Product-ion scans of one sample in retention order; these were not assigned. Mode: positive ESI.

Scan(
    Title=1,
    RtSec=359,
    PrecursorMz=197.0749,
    mzs=[197.074,169.088,124.080,170.089,98.037,156.977,80.924,125.083,172.930,138.914,155.050,154.043,178.922,136.039,167.929,143.939,128.908],
    intensities=[100,12,10,8,8,7,6,6,5,5,5,4,3,3,3,3,2]
)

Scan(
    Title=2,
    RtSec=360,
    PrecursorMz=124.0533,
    mzs=[124.053,106.043,83.042,93.929,105.047,118.963,84.016,84.031],
    intensities=[100,11,3,2,2,2,2,2]
)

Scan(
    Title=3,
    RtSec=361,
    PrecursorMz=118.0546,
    mzs=[118.055,76.908,114.921,84.983,94.918,105.987,106.988],
    intensities=[100,8,6,6,5,5,5]
)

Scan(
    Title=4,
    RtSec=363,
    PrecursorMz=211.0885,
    mzs=[211.089,86.072,183.102,114.060,184.102,171.901,138.092,151.902,155.120,110.031,154.032,109.899,153.120,174.207],
    intensities=[100,12,10,7,4,4,4,3,3,3,3,2,2,2]
)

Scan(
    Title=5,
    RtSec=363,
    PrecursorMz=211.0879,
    mzs=[211.088,168.031,86.073,98.031,167.108,114.059,138.093,155.123,183.102,140.916,109.044,194.144,126.018,169.949,94.040,165.062,202.958,164.024],
    intensities=[100,11,11,9,7,5,5,5,4,4,4,3,3,3,3,3,3,3]
)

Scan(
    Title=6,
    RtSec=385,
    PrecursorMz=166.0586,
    mzs=[166.059,124.058,125.061,84.940,120.052,107.009,80.031,107.029,84.026,134.924,150.025,126.027,149.930,150.041],
    intensities=[100,84,26,14,11,8,7,7,7,7,6,6,5,5]
)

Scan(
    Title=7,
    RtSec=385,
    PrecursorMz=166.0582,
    mzs=[166.059,124.059,125.061,108.036,121.052,137.063,136.918,119.059,164.031,103.031,84.025,102.942,126.046,121.070,109.995,124.858,125.126,123.874],
    intensities=[100,75,21,12,10,9,8,7,6,6,6,6,6,5,3,3,3,3]
)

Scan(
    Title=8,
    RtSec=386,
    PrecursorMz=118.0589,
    mzs=[118.058,94.919,76.922,96.987,104.914],
    intensities=[100,11,7,5,4]
)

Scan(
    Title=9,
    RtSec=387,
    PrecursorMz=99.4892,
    mzs=[96.987,87.985,97.982],
    intensities=[100,9,8]
)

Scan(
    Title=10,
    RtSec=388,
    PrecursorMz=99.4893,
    mzs=[96.986,87.985,88.984,97.988,82.047],
    intensities=[100,47,17,15,12]
)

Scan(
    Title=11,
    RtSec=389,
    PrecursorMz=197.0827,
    mzs=[197.084,154.037,124.087,192.858,128.919,149.926,121.033,193.012,169.099,169.077],
    intensities=[100,18,9,9,6,6,5,5,5,4]
)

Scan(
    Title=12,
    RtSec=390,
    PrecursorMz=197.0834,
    mzs=[197.086,98.044,140.057,181.090,178.044,102.033,172.880,154.038,152.069,125.081,169.094,190.910,83.064],
    intensities=[100,12,8,8,8,7,7,7,6,5,5,5,4]
)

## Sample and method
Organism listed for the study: Escherichia coli
Instrument: maXis 4G
Preparation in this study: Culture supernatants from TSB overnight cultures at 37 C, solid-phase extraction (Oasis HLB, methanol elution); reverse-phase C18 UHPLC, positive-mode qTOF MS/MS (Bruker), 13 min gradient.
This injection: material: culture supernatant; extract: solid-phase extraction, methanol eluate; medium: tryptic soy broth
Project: AMG Bloom Attack
